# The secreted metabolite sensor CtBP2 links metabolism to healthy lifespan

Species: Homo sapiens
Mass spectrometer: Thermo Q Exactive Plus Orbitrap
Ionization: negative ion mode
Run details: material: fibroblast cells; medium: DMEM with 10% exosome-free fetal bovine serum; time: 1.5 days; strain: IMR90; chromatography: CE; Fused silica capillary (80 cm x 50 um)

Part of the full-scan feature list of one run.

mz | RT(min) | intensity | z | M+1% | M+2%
248.080 | 8.27 | 1.1e4 | 2 | 26 | -
115.004 | 8.28 | 9.3e3 | - | - | -
88.040 | 8.30 | 1.3e5 | 1 | 3 | -
133.033 | 8.30 | 1.2e5 | 1 | 2 | -
327.984 | 8.30 | 4.1e4 | 1 | 4 | -
265.067 | 8.30 | 3.6e4 | 1 | 9 | -
115.004 | 8.30 | 2.3e4 | - | - | -
287.049 | 8.30 | 1.8e4 | 1 | 7 | -
251.989 | 8.30 | 1.2e4 | - | - | -
203.067 | 8.30 | 9.9e3 | - | - | -
349.966 | 8.30 | 6.1e3 | - | - | -
479.093 | 8.31 | 4.7e4 | 1 | 15 | -
75.561 | 8.31 | 1.5e4 | - | - | -
114.020 | 8.31 | 1.2e4 | - | - | -
363.044 | 8.31 | 1.1e4 | 1 | 18 | -
309.109 | 8.31 | 4.9e3 | - | - | -
346.055 | 8.32 | 2.7e5 | 1 | 9 | 1
444.032 | 8.32 | 7.1e4 | 1 | 9 | -
542.009 | 8.32 | 2.1e4 | 1 | 12 | -
639.986 | 8.32 | 8.1e3 | - | - | -
295.093 | 8.32 | 5.0e3 | - | - | -
347.053 | 8.32 | 4.8e3 | - | - | -
154.012 | 8.32 | 4.7e3 | - | - | -
737.963 | 8.33 | 4.8e3 | - | - | -
233.007 | 8.34 | 6.1e4 | 1 | 5 | -
454.111 | 8.34 | 1.8e4 | 1 | 28 | 10
226.552 | 8.34 | 1.5e4 | 2 | 16 | -
271.067 | 8.34 | 9.5e3 | - | - | -
75.009 | 8.34 | 5.9e3 | - | - | -
279.053 | 8.35 | 5.3e4 | 1 | 9 | -
278.056 | 8.35 | 1.1e4 | - | - | -
101.061 | 8.35 | 1.0e4 | - | - | -
369.044 | 8.35 | 8.9e3 | - | - | -
330.983 | 8.35 | 7.0e3 | - | - | -
552.088 | 8.35 | 6.9e3 | 1 | 24 | -
75.562 | 8.36 | 1.8e4 | - | - | -
274.104 | 8.36 | 1.1e4 | 1 | 22 | -
117.056 | 8.36 | 5.1e3 | - | - | -
76.970 | 8.36 | 1.6e4 | - | - | -
310.008 | 8.37 | 6.2e3 | 2 | 55 | -
144.030 | 8.38 | 1.9e4 | - | - | -
242.007 | 8.38 | 1.5e4 | 1 | 7 | -
126.020 | 8.38 | 7.5e3 | - | - | -
339.984 | 8.38 | 5.1e3 | - | - | -
203.067 | 8.39 | 8.7e4 | 1 | 7 | 2
319.043 | 8.39 | 3.6e4 | 1 | 10 | -
207.012 | 8.39 | 3.5e4 | 1 | 11 | 6
301.044 | 8.39 | 1.3e4 | 1 | 8 | -
417.020 | 8.39 | 1.0e4 | - | - | -
159.077 | 8.39 | 5.7e3 | - | - | -
514.997 | 8.39 | 5.4e3 | - | - | -
742.067 | 8.40 | 1.1e5 | 1 | 23 | 5
309.506 | 8.40 | 7.7e4 | 2 | 20 | -
840.046 | 8.40 | 3.7e4 | 1 | 25 | 8
370.530 | 8.40 | 1.4e4 | 2 | 34 | -
938.022 | 8.40 | 1.2e4 | 1 | 31 | 9
399.021 | 8.40 | 7.6e3 | - | - | -
304.989 | 8.40 | 6.8e3 | - | - | -
293.114 | 8.40 | 5.7e3 | - | - | -
1035.999 | 8.40 | 4.7e3 | 1 | 24 | -
108.996 | 8.43 | 3.6e4 | - | - | -
75.562 | 8.43 | 1.7e4 | - | - | -
263.995 | 8.43 | 1.9e4 | - | - | -
365.120 | 8.43 | 8.6e3 | 1 | 16 | -
229.083 | 8.43 | 4.6e3 | - | - | -
166.018 | 8.44 | 6.9e4 | 1 | 5 | 6
76.970 | 8.44 | 1.5e4 | - | - | -
94.981 | 8.46 | 4.5e4 | - | - | -
176.936 | 8.46 | 3.3e4 | - | - | -
334.879 | 8.46 | 1.6e4 | - | - | -
245.114 | 8.46 | 8.2e3 | - | - | -
387.010 | 8.46 | 4.9e3 | - | - | -
289.033 | 8.47 | 1.7e4 | - | - | -
432.856 | 8.47 | 8.8e3 | - | - | -
352.890 | 8.47 | 6.3e3 | - | - | -
608.836 | 8.47 | 5.2e3 | - | - | -
132.030 | 8.48 | 9.1e3 | - | - | -
146.046 | 8.48 | 8.2e3 | - | - | -
128.035 | 8.49 | 2.3e5 | - | - | -
152.002 | 8.49 | 2.4e4 | - | - | -
176.936 | 8.50 | 3.2e4 | - | - | -
347.039 | 8.50 | 9.9e3 | - | - | -
445.933 | 8.51 | 8.9e3 | - | - | -
152.996 | 8.51 | 5.8e3 | - | - | -
152.002 | 8.52 | 5.8e4 | 1 | 4 | 7
88.040 | 8.52 | 1.6e4 | - | - | -
249.979 | 8.52 | 1.3e4 | - | - | -
130.039 | 8.52 | 1.0e4 | - | - | -
347.956 | 8.52 | 8.4e3 | - | - | -
355.054 | 8.52 | 5.0e3 | - | - | -
128.032 | 8.52 | 4.8e3 | - | - | -
226.012 | 8.53 | 3.1e5 | 1 | 5 | 2
129.039 | 8.53 | 9.6e4 | 1 | 2 | -
257.078 | 8.53 | 3.5e4 | 1 | 12 | -
749.057 | 8.53 | 1.2e4 | 1 | 17 | -
119.035 | 8.53 | 1.2e4 | - | - | -
247.994 | 8.53 | 1.0e4 | - | - | -
128.038 | 8.53 | 8.7e3 | - | - | -
128.038 | 8.53 | 7.5e3 | - | - | -
224.023 | 8.53 | 5.6e3 | - | - | -
128.039 | 8.53 | 5.4e3 | - | - | -
641.886 | 8.53 | 4.9e3 | - | - | -
128.021 | 8.53 | 4.9e3 | - | - | -
279.060 | 8.53 | 4.8e3 | - | - | -
323.989 | 8.54 | 9.2e3 | - | - | -
128.050 | 8.54 | 5.0e3 | - | - | -
424.049 | 8.56 | 7.1e3 | - | - | -
76.970 | 8.58 | 1.6e4 | - | - | -
292.104 | 8.58 | 1.2e4 | 1 | 14 | -
260.089 | 8.58 | 1.1e4 | - | - | -
116.035 | 8.58 | 5.3e3 | - | - | -
593.979 | 8.58 | 4.9e3 | - | - | -
300.049 | 8.59 | 8.5e4 | 1 | 7 | 2
322.044 | 8.59 | 4.4e4 | 1 | 9 | -
94.981 | 8.59 | 4.3e4 | - | - | -
176.936 | 8.59 | 3.3e4 | - | - | -
132.012 | 8.59 | 2.9e4 | - | - | -
398.026 | 8.59 | 2.1e4 | 1 | 10 | -
75.562 | 8.59 | 1.8e4 | - | - | -
379.086 | 8.59 | 1.6e4 | 2 | 30 | -
73.029 | 8.59 | 1.5e4 | - | - | -
420.021 | 8.59 | 1.4e4 | 1 | 16 | -
496.002 | 8.59 | 1.2e4 | 1 | 9 | -
229.989 | 8.59 | 9.5e3 | - | - | -
378.097 | 8.59 | 5.0e3 | - | - | -
252.388 | 8.59 | 4.6e3 | 3 | 25 | -
129.056 | 8.60 | 1.8e5 | 1 | 7 | 1
103.040 | 8.60 | 3.8e4 | 1 | 5 | -
227.032 | 8.60 | 8.2e3 | - | - | -
517.998 | 8.60 | 5.2e3 | - | - | -
351.104 | 8.61 | 1.3e4 | 1 | 15 | -
76.970 | 8.62 | 1.7e4 | - | - | -
189.052 | 8.62 | 1.2e5 | 1 | 8 | -
287.028 | 8.62 | 1.4e4 | - | - | -
580.959 | 8.62 | 7.4e3 | - | - | -
678.936 | 8.62 | 5.6e3 | - | - | -
129.056 | 8.63 | 1.7e5 | - | - | -
293.114 | 8.63 | 6.1e3 | - | - | -
385.005 | 8.64 | 8.7e3 | - | - | -
75.562 | 8.65 | 1.9e4 | - | - | -
119.035 | 8.65 | 5.2e3 | - | - | -
170.997 | 8.66 | 1.7e4 | - | - | -
76.970 | 8.66 | 1.5e4 | - | - | -
247.093 | 8.68 | 1.1e4 | - | - | -
98.974 | 8.68 | 7.1e3 | - | - | -
387.009 | 8.69 | 1.5e4 | - | - | -
289.033 | 8.70 | 4.1e4 | 1 | 8 | 3
76.970 | 8.70 | 1.7e4 | - | - | -
279.098 | 8.70 | 1.3e4 | - | - | -
484.986 | 8.70 | 1.1e4 | - | - | -
345.105 | 8.70 | 6.5e3 | - | - | -
73.029 | 8.71 | 1.1e4 | - | - | -
395.087 | 8.71 | 4.6e3 | - | - | -
494.098 | 8.72 | 5.2e3 | - | - | -
273.038 | 8.73 | 1.0e4 | - | - | -
115.040 | 8.73 | 5.8e3 | - | - | -
324.025 | 8.74 | 6.0e3 | - | - | -
161.010 | 8.74 | 5.6e3 | - | - | -
738.880 | 8.75 | 4.9e3 | - | - | -
421.005 | 8.75 | 2.9e5 | 1 | 10 | 3
518.982 | 8.75 | 7.6e4 | 1 | 10 | 4
280.022 | 8.75 | 6.3e4 | 1 | 10 | -
616.959 | 8.75 | 4.4e4 | 1 | 11 | 5
647.064 | 8.75 | 2.3e4 | 1 | 22 | 8
714.935 | 8.75 | 1.8e4 | 1 | 14 | 9
745.040 | 8.75 | 1.1e4 | 1 | 20 | -
843.019 | 8.75 | 7.8e3 | - | - | -
442.987 | 8.75 | 5.6e3 | - | - | -
560.938 | 8.75 | 4.6e3 | - | - | -
75.561 | 8.76 | 1.8e4 | - | - | -
161.010 | 8.76 | 8.2e3 | - | - | -
812.913 | 8.76 | 6.6e3 | - | - | -
294.982 | 8.76 | 4.9e3 | - | - | -
76.970 | 8.77 | 1.6e4 | - | - | -
108.996 | 8.78 | 3.5e4 | - | - | -
170.997 | 8.78 | 4.9e3 | - | - | -
274.104 | 8.79 | 1.4e4 | - | - | -
322.044 | 8.79 | 7.1e3 | 1 | 14 | -
94.981 | 8.80 | 4.3e4 | - | - | -
174.947 | 8.80 | 3.7e4 | - | - | -
176.936 | 8.80 | 3.0e4 | - | - | -
171.012 | 8.80 | 1.5e4 | - | - | -
217.083 | 8.81 | 4.8e3 | - | - | -
377.033 | 8.81 | 3.1e4 | 2 | 27 | -
755.075 | 8.82 | 1.1e4 | 1 | 24 | -
259.022 | 8.83 | 2.1e5 | 1 | 6 | 2
356.999 | 8.83 | 4.9e4 | 1 | 8 | 3
454.976 | 8.83 | 2.8e4 | 1 | 6 | -
552.953 | 8.83 | 1.8e4 | 1 | 10 | 5
650.929 | 8.83 | 8.1e3 | - | - | -
94.981 | 8.84 | 4.6e4 | - | - | -
261.038 | 8.84 | 4.3e4 | 1 | 10 | -
359.015 | 8.84 | 9.2e3 | - | - | -
456.992 | 8.84 | 5.3e3 | - | - | -
154.947 | 8.85 | 5.1e3 | - | - | -
75.562 | 8.86 | 1.7e4 | - | - | -
233.078 | 8.87 | 7.5e4 | 1 | 9 | -
121.029 | 8.87 | 8.2e3 | - | - | -
527.008 | 8.87 | 5.3e3 | - | - | -
624.985 | 8.87 | 4.7e3 | - | - | -
331.055 | 8.87 | 1.4e4 | 1 | 11 | -
365.520 | 8.87 | 6.8e3 | 2 | 37 | -
429.031 | 8.87 | 6.3e3 | - | - | -
307.034 | 8.87 | 4.9e3 | - | - | -
174.947 | 8.89 | 3.8e4 | - | - | -
87.045 | 8.89 | 6.2e3 | - | - | -
108.996 | 8.90 | 3.5e4 | - | - | -
608.836 | 8.90 | 5.0e3 | - | - | -
176.936 | 8.91 | 3.3e4 | - | - | -
187.007 | 8.92 | 1.5e4 | - | - | -
96.971 | 8.92 | 5.1e3 | - | - | -
236.903 | 8.93 | 1.3e4 | - | - | -
78.960 | 8.94 | 5.2e3 | - | - | -
94.981 | 8.95 | 4.4e4 | - | - | -
108.996 | 8.96 | 3.5e4 | - | - | -
512.822 | 8.96 | 2.7e4 | - | - | -
96.960 | 8.96 | 2.2e4 | - | - | -
684.830 | 8.96 | 5.2e3 | - | - | -
254.913 | 8.97 | 6.9e3 | - | - | -
76.970 | 8.99 | 1.7e4 | - | - | -
98.974 | 8.99 | 6.9e3 | - | - | -
94.981 | 9.00 | 4.7e4 | - | - | -
108.996 | 9.00 | 3.3e4 | - | - | -
260.088 | 9.00 | 4.4e3 | - | - | -
174.947 | 9.01 | 4.0e4 | - | - | -
176.936 | 9.01 | 3.5e4 | - | - | -
445.557 | 9.01 | 6.0e3 | 2 | 47 | -
432.856 | 9.04 | 9.9e3 | - | - | -
76.970 | 9.06 | 1.6e4 | - | - | -
203.067 | 9.06 | 1.4e4 | - | - | -
301.044 | 9.06 | 5.2e3 | - | - | -
176.936 | 9.07 | 3.1e4 | - | - | -
154.947 | 9.07 | 5.0e3 | - | - | -
338.066 | 9.08 | 8.3e4 | 1 | 10 | 6
426.012 | 9.08 | 3.6e4 | 1 | 11 | 5
436.043 | 9.08 | 1.2e4 | 1 | 11 | -
168.529 | 9.08 | 9.8e3 | 2 | 13 | -
631.996 | 9.08 | 6.0e3 | - | - | -
534.020 | 9.08 | 6.0e3 | - | - | -
454.976 | 9.09 | 1.3e4 | - | - | -
259.022 | 9.10 | 8.8e4 | 1 | 7 | 2
356.999 | 9.10 | 2.1e4 | 1 | 10 | -
552.953 | 9.10 | 8.2e3 | - | - | -
510.859 | 9.11 | 6.7e3 | - | - | -
247.093 | 9.13 | 1.3e4 | 1 | 13 | -
423.161 | 9.13 | 4.6e3 | 1 | 30 | -
76.970 | 9.13 | 1.7e4 | - | - | -
610.799 | 9.15 | 3.0e4 | 1 | 7 | -
96.960 | 9.15 | 2.3e4 | - | - | -
334.879 | 9.15 | 1.7e4 | - | - | -
414.845 | 9.15 | 7.4e3 | - | - | -
352.890 | 9.15 | 6.4e3 | - | - | -
174.947 | 9.16 | 3.9e4 | - | - | -
115.040 | 9.16 | 1.5e4 | 1 | 8 | 5
307.112 | 9.16 | 1.3e4 | 1 | 22 | 11
424.551 | 9.16 | 5.1e3 | - | - | -
449.078 | 9.16 | 4.5e3 | - | - | -
141.017 | 9.17 | 1.3e4 | - | - | -
233.078 | 9.17 | 6.8e3 | - | - | -
351.102 | 9.17 | 6.4e3 | 1 | 17 | -
390.900 | 9.18 | 6.6e4 | - | - | -
108.996 | 9.19 | 4.0e4 | - | - | -
76.970 | 9.19 | 1.8e4 | - | - | -
98.974 | 9.19 | 6.1e3 | - | - | -
155.002 | 9.19 | 1.3e4 | - | - | -
586.854 | 9.20 | 1.8e4 | - | - | -
409.145 | 9.21 | 5.0e3 | - | - | -
259.022 | 9.23 | 8.7e4 | 1 | 7 | 3
356.999 | 9.24 | 1.2e4 | - | - | -
454.976 | 9.25 | 1.1e4 | - | - | -
302.099 | 9.27 | 1.0e4 | 1 | 15 | -
261.038 | 9.27 | 9.6e3 | - | - | -
176.936 | 9.30 | 3.6e4 | - | - | -
96.960 | 9.30 | 2.0e4 | - | - | -
105.019 | 9.31 | 7.7e3 | - | - | -
75.562 | 9.32 | 1.8e4 | - | - | -
314.905 | 9.32 | 7.0e3 | - | - | -
98.974 | 9.32 | 6.7e3 | - | - | -
76.970 | 9.32 | 1.8e4 | - | - | -
216.928 | 9.32 | 1.0e4 | - | - | -
267.289 | 9.32 | 5.8e3 | - | - | -
535.084 | 9.33 | 5.9e4 | 2 | 48 | -
94.981 | 9.33 | 4.5e4 | - | - | -
584.072 | 9.33 | 1.8e4 | 2 | 46 | -
267.038 | 9.33 | 1.6e4 | - | - | -
633.061 | 9.33 | 9.0e3 | - | - | -
356.387 | 9.34 | 2.0e4 | 3 | 44 | -
488.877 | 9.36 | 3.4e4 | - | - | -
231.027 | 9.36 | 7.1e3 | - | - | -
233.078 | 9.37 | 6.2e3 | - | - | -
152.002 | 9.39 | 8.1e3 | - | - | -
354.061 | 9.41 | 9.1e3 | - | - | -
412.882 | 9.41 | 8.1e3 | - | - | -
75.562 | 9.42 | 1.9e4 | - | - | -
259.022 | 9.43 | 3.5e4 | - | - | -
454.976 | 9.43 | 4.5e3 | - | - | -
144.992 | 9.44 | 5.2e3 | - | - | -
220.505 | 9.45 | 5.8e4 | 2 | 14 | -
176.936 | 9.45 | 3.5e4 | - | - | -
76.970 | 9.45 | 1.7e4 | - | - | -
735.947 | 9.45 | 1.5e4 | 1 | 20 | -
155.002 | 9.45 | 1.3e4 | - | - | -
417.016 | 9.45 | 8.3e3 | 2 | 27 | -
356.999 | 9.45 | 7.8e3 | - | - | -
442.017 | 9.46 | 2.9e5 | 1 | 11 | 2
539.994 | 9.46 | 6.5e4 | 1 | 13 | 4
362.050 | 9.46 | 3.4e4 | 1 | 11 | -
637.970 | 9.46 | 3.4e4 | 1 | 13 | 7
158.925 | 9.46 | 9.5e3 | - | - | -
833.924 | 9.46 | 6.6e3 | - | - | -
108.996 | 9.47 | 3.5e4 | - | - | -
415.546 | 9.47 | 6.3e3 | 2 | 43 | -
255.032 | 9.47 | 5.0e3 | - | - | -
382.550 | 9.48 | 6.6e4 | 1 | 7 | -
766.108 | 9.48 | 1.5e4 | 1 | 27 | -
383.052 | 9.48 | 1.4e4 | 2 | 33 | -
315.023 | 9.48 | 5.1e3 | - | - | -
304.553 | 9.49 | 5.9e3 | 2 | 27 | -
96.960 | 9.50 | 2.8e4 | - | - | -
254.698 | 9.50 | 1.7e4 | - | - | -
610.113 | 9.51 | 5.8e3 | - | - | -
94.981 | 9.51 | 4.6e4 | - | - | -
394.975 | 9.51 | 8.3e3 | - | - | -
344.979 | 9.51 | 5.8e3 | - | - | -
297.153 | 9.51 | 5.2e3 | - | - | -
444.972 | 9.51 | 5.0e3 | - | - | -
280.983 | 9.51 | 4.9e3 | - | - | -
292.923 | 9.53 | 1.3e5 | - | - | -
275.088 | 9.53 | 2.2e4 | 1 | 13 | -
304.061 | 9.53 | 1.9e4 | 1 | 13 | -
261.038 | 9.53 | 1.4e4 | 1 | 11 | -
137.040 | 9.53 | 4.5e3 | - | - | -
233.078 | 9.55 | 6.4e4 | 1 | 10 | 2
174.947 | 9.55 | 3.9e4 | - | - | -
196.951 | 9.55 | 5.2e3 | - | - | -
73.029 | 9.56 | 1.3e4 | - | - | -
331.055 | 9.56 | 7.6e3 | - | - | -
624.985 | 9.57 | 5.1e3 | - | - | -
89.024 | 9.58 | 7.0e4 | - | - | -
76.970 | 9.58 | 1.6e4 | - | - | -
194.937 | 9.58 | 1.2e4 | - | - | -
155.002 | 9.58 | 1.2e4 | - | - | -
292.914 | 9.59 | 8.4e3 | - | - | -
555.994 | 9.59 | 5.3e3 | - | - | -
259.022 | 9.64 | 3.1e4 | 1 | 8 | -
287.028 | 9.64 | 8.7e3 | - | - | -
171.041 | 9.64 | 8.3e3 | - | - | -
189.051 | 9.64 | 1.2e4 | - | - | -
356.999 | 9.64 | 7.5e3 | - | - | -
78.960 | 9.64 | 4.8e3 | - | - | -
212.507 | 9.67 | 3.5e4 | - | - | -
176.936 | 9.68 | 3.0e4 | - | - | -
179.056 | 9.68 | 9.8e3 | - | - | -
808.063 | 9.68 | 6.7e3 | - | - | -
90.028 | 9.69 | 2.0e5 | 1 | 1 | -
187.001 | 9.69 | 1.1e5 | 1 | 3 | 2
134.047 | 9.69 | 2.8e4 | 1 | 10 | -
201.038 | 9.69 | 6.2e3 | - | - | -
187.042 | 9.70 | 1.5e5 | 1 | 7 | -
710.045 | 9.70 | 6.6e4 | 1 | 17 | 4
186.045 | 9.70 | 4.0e4 | 1 | 7 | 25
87.009 | 9.70 | 1.9e4 | - | - | -
213.009 | 9.70 | 1.4e4 | 2 | 25 | -
208.983 | 9.70 | 9.3e3 | - | - | -
346.055 | 9.70 | 3.0e5 | 1 | 11 | 1
621.975 | 9.70 | 1.6e5 | 1 | 10 | 3
212.507 | 9.70 | 1.2e5 | 1 | 3 | -
853.052 | 9.70 | 8.5e4 | 1 | 26 | -
290.967 | 9.70 | 7.0e4 | 1 | 8 | 3
719.952 | 9.70 | 5.6e4 | 1 | 10 | 7
134.047 | 9.70 | 5.6e4 | 1 | 5 | -
951.030 | 9.70 | 3.1e4 | 1 | 21 | -
427.019 | 9.70 | 2.8e4 | - | - | -
817.929 | 9.70 | 1.6e4 | - | - | -
1049.005 | 9.70 | 1.1e4 | - | - | -
545.980 | 9.70 | 1.0e4 | - | - | -
71.014 | 9.70 | 9.2e3 | - | - | -
98.974 | 9.70 | 7.8e3 | - | - | -
538.035 | 9.70 | 6.4e3 | - | - | -
741.934 | 9.70 | 5.9e3 | - | - | -
884.479 | 9.70 | 5.6e3 | - | - | -
347.053 | 9.70 | 5.4e3 | - | - | -
106.507 | 9.70 | 5.4e3 | - | - | -
115.021 | 9.70 | 5.1e3 | - | - | -
213.010 | 9.71 | 1.1e4 | 2 | 32 | -
85.029 | 9.71 | 8.7e3 | - | - | -
643.957 | 9.71 | 8.6e3 | - | - | -
448.003 | 9.71 | 5.1e3 | - | - | -
107.036 | 9.71 | 4.6e3 | - | - | -
203.067 | 9.72 | 8.8e3 | - | - | -
94.980 | 9.74 | 4.2e4 | - | - | -
158.925 | 9.74 | 9.8e3 | - | - | -
122.976 | 9.74 | 7.9e3 | - | - | -
336.050 | 9.74 | 5.1e3 | - | - | -
108.996 | 9.75 | 3.3e4 | - | - | -
75.562 | 9.75 | 1.8e4 | - | - | -
76.970 | 9.75 | 1.4e4 | - | - | -
254.913 | 9.76 | 5.3e3 | - | - | -
381.045 | 9.76 | 4.7e3 | - | - | -
94.981 | 9.77 | 4.3e4 | - | - | -
